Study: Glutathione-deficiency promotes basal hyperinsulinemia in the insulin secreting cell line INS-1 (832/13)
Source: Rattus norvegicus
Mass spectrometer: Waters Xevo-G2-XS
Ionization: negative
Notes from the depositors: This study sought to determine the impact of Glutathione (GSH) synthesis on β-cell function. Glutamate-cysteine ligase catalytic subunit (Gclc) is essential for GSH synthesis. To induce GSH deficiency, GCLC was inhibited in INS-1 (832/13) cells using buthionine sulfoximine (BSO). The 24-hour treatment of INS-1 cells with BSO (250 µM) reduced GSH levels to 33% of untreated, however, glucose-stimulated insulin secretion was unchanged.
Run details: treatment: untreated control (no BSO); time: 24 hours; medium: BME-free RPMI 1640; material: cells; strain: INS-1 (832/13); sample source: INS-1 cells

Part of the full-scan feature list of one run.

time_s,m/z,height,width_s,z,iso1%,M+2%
467,639.299,2.7e4,2,2,104,-
467,176.934,1.9e4,4,-,-,-
467,218.945,1.9e4,5,-,-,-
467,248.960,1.8e4,3,-,-,-
467,640.055,1.5e4,2,-,-,-
467,256.903,1.4e4,3,-,-,-
467,304.552,1.0e4,3,2,38,-
467,408.216,6.7e3,2,-,-,-
467,1089.508,5.8e3,3,2,122,-
467,402.010,7.1e4,2,-,-,-
467,990.151,1.8e4,2,3,162,-
467,96.962,1.7e4,4,-,-,-
467,672.068,1.0e4,3,1,26,17
467,1138.541,8.8e3,2,2,130,-
467,543.941,5.9e3,6,-,-,-
468,621.793,2.3e4,3,-,-,-
468,325.184,2.2e4,6,1,19,7
468,621.543,1.7e4,2,2,106,-
468,311.168,6.7e3,10,1,21,-
468,621.798,1.9e4,2,2,44,-
468,1153.537,2.8e4,2,2,111,-
468,768.689,8.9e3,2,3,120,-
468,386.928,2.1e4,2,-,-,-
468,549.946,5.7e3,6,-,-,-
469,387.105,9.0e4,2,1,13,3
469,241.013,5.2e4,2,1,6,-
469,373.089,2.1e4,2,-,-,-
469,339.324,1.4e4,2,-,-,-
469,320.979,1.4e4,5,-,-,-
469,329.098,1.0e4,2,1,17,-
469,813.654,3.4e4,2,2,56,-
469,813.904,3.2e4,2,-,-,-
469,813.402,1.8e4,3,1,58,-
469,650.719,9.0e3,2,-,-,-
469,650.919,8.8e3,2,-,-,-
469,416.965,8.8e3,2,-,-,-
469,650.520,5.7e3,2,-,-,-
469,579.269,6.5e4,1,-,-,-
469,391.099,4.0e4,2,1,14,9
469,620.053,3.6e4,1,-,-,-
469,788.851,1.4e4,3,2,85,-
469,421.056,1.3e4,2,1,16,-
469,347.107,1.1e4,2,-,-,-
469,802.370,7.6e3,3,3,122,-
470,605.099,2.5e4,1,-,-,-
470,96.967,1.1e4,36,-,-,-
470,802.195,1.1e4,2,2,88,-
470,592.103,8.1e4,1,1,20,-
470,273.002,1.7e4,2,-,-,-
470,762.281,9.8e3,2,1,36,-
470,705.257,8.1e3,2,-,-,-
470,548.113,7.9e3,2,1,27,32
470,662.159,6.7e3,4,-,-,-
470,1187.096,6.6e3,3,1,32,-
470,464.098,3.0e4,1,-,-,-
470,553.094,1.7e4,2,-,-,-
470,191.270,1.3e4,2,-,-,-
470,609.128,1.2e4,1,-,-,-
470,306.077,1.1e4,2,-,-,-
470,349.053,1.0e4,2,-,-,-
471,294.082,5.3e4,2,-,-,-
471,469.203,2.2e4,2,1,19,-
471,477.190,1.5e4,1,-,-,-
471,1044.173,1.5e4,2,3,175,-
471,308.098,1.4e4,2,1,13,-
471,702.072,1.2e4,3,1,30,20
471,866.748,1.1e4,2,3,127,-
471,495.112,8.9e3,2,-,-,-
471,907.571,8.0e3,1,-,-,-
471,442.017,8.5e4,2,1,9,-
471,680.068,6.0e4,1,2,43,-
471,679.818,3.7e4,2,2,116,-
471,951.941,1.6e4,2,2,89,-
471,1067.537,1.3e4,2,-,-,-
471,1067.408,9.6e3,3,2,92,-
471,914.422,7.5e3,2,3,84,-
471,369.197,6.3e3,3,-,-,-
471,255.107,5.9e3,5,-,-,-
471,1067.284,5.9e3,3,2,181,-
471,662.308,3.6e4,2,1,6,-
471,662.058,2.4e4,2,2,108,-
471,156.077,2.3e4,3,1,8,8
471,1067.661,1.1e4,3,-,-,-
471,948.922,8.7e3,3,-,-,-
471,949.029,7.1e3,3,-,-,-
471,843.067,6.3e3,2,3,130,-
471,812.708,6.2e3,2,3,119,-
471,179.124,5.9e3,3,-,-,-
472,662.809,1.3e4,2,-,-,-
472,948.801,6.8e3,3,-,-,-
472,302.372,7.3e4,2,1,22,-
472,128.034,7.1e4,3,-,-,-
472,196.061,5.4e4,3,-,-,-
472,320.389,5.1e4,2,-,-,-
472,444.941,5.0e4,3,-,-,-
472,342.045,3.1e4,2,1,12,-
472,240.333,2.5e4,2,-,-,-
472,216.052,2.1e4,2,-,-,-
472,853.917,2.0e4,3,2,158,-
472,172.060,1.5e4,2,-,-,-
472,404.065,1.1e4,2,-,-,-
472,380.028,1.0e4,2,1,16,-
472,683.532,6.9e3,2,-,-,-
472,1138.892,5.9e4,2,3,207,-
472,1140.224,3.3e4,2,1,5,-
472,854.166,3.1e4,2,2,62,-
472,1073.006,2.7e4,2,2,114,-
472,443.941,2.6e4,3,-,-,-
472,683.329,8.6e3,2,-,-,-
472,683.130,7.7e3,3,-,-,-
472,362.017,7.3e3,2,-,-,-
473,447.942,8.3e4,3,1,9,34
473,445.941,5.8e4,3,-,-,-
473,446.942,3.3e4,3,-,-,-
473,714.999,1.2e4,2,3,117,-
473,272.089,1.1e4,3,-,-,-
473,259.020,1.0e4,4,-,-,-
473,609.118,6.7e3,3,-,-,-
473,338.047,2.2e4,2,-,-,-
473,327.052,1.9e4,3,-,-,-
473,568.262,1.6e4,2,-,-,-
473,568.011,1.3e4,2,2,76,-
474,594.022,1.8e4,2,-,-,-
474,593.524,5.8e4,2,1,4,-
474,593.271,4.8e4,2,2,55,-
474,521.984,4.6e4,3,1,10,4
474,1187.907,1.5e4,2,2,75,-
474,1076.549,1.3e4,2,3,162,-
474,1198.551,1.0e4,2,2,122,-
474,785.360,6.4e3,2,3,98,-
474,442.046,2.7e4,2,2,32,-
474,294.082,1.9e4,2,-,-,-
474,885.111,9.6e3,2,1,32,18
474,467.090,6.8e3,3,-,-,-
474,610.113,2.1e4,2,-,-,-
474,543.140,7.9e3,2,-,-,-
474,494.969,5.9e3,2,-,-,-
474,1032.965,5.9e3,2,2,107,-
475,422.088,8.7e4,1,-,-,-
475,639.141,4.7e4,2,1,24,13
475,465.981,3.3e4,2,-,-,-
475,1154.034,2.2e4,2,2,122,-
475,855.187,2.1e4,1,1,31,13
475,387.047,1.8e4,8,1,20,-
475,518.983,1.2e4,8,-,-,-
475,769.020,7.5e3,2,3,125,-
475,502.989,6.8e4,4,-,-,-
475,313.924,4.7e4,2,-,-,-
475,400.956,1.6e4,5,-,-,-
475,520.014,8.3e3,5,-,-,-
475,869.099,8.0e3,2,3,134,-
475,340.839,7.2e3,2,-,-,-
475,418.031,7.0e3,2,-,-,-
476,238.891,8.8e4,2,-,-,-
476,484.554,8.0e4,2,-,-,-
476,484.384,7.7e4,2,-,-,-
476,464.951,7.0e4,2,-,-,-
476,504.947,6.1e4,3,-,-,-
476,811.705,5.7e4,2,3,126,-
476,256.903,5.4e4,3,-,-,-
476,542.928,5.2e4,2,1,13,7
476,158.924,5.0e4,3,-,-,-
476,483.576,2.3e4,2,-,-,-
476,403.198,2.2e4,3,-,-,-
476,564.952,1.6e4,3,1,30,-
476,251.961,1.3e4,3,2,22,-
476,487.244,1.2e4,1,-,-,-
476,575.984,1.2e4,2,-,-,-
476,480.972,1.2e4,3,1,16,-
476,566.962,8.9e3,2,-,-,-
476,134.046,7.9e3,4,-,-,-
476,966.936,7.2e3,2,-,-,-
476,608.774,5.8e3,2,2,52,-
476,634.038,2.3e4,2,1,7,-
476,480.978,1.0e4,3,1,18,-
476,493.944,8.2e3,2,-,-,-
476,634.542,8.2e3,3,-,-,-
476,441.032,8.0e3,4,-,-,-
476,805.373,7.1e3,2,3,114,-
476,652.172,6.4e3,2,1,32,-
476,521.001,2.9e4,3,-,-,-
476,633.786,1.7e4,2,2,93,-
476,629.022,6.6e3,2,1,20,-
477,618.095,6.5e3,3,-,-,-
477,372.960,3.8e4,3,-,-,-
477,742.068,1.3e4,2,-,-,-
477,248.970,7.2e3,3,-,-,-
477,1016.464,5.9e4,2,2,104,-
477,606.075,2.1e4,4,-,-,-
477,236.901,9.2e3,2,-,-,-
477,355.934,8.4e3,3,-,-,-
477,758.346,7.8e3,2,-,-,-
477,677.302,7.7e3,2,1,28,-
478,534.566,3.4e4,3,2,36,-
478,1137.529,2.4e4,3,2,118,-
478,373.945,1.6e4,2,-,-,-
478,540.054,7.1e3,8,1,22,-
478,710.167,7.1e3,2,-,-,-
478,728.178,1.0e4,2,1,36,-
478,654.151,7.8e3,2,-,-,-
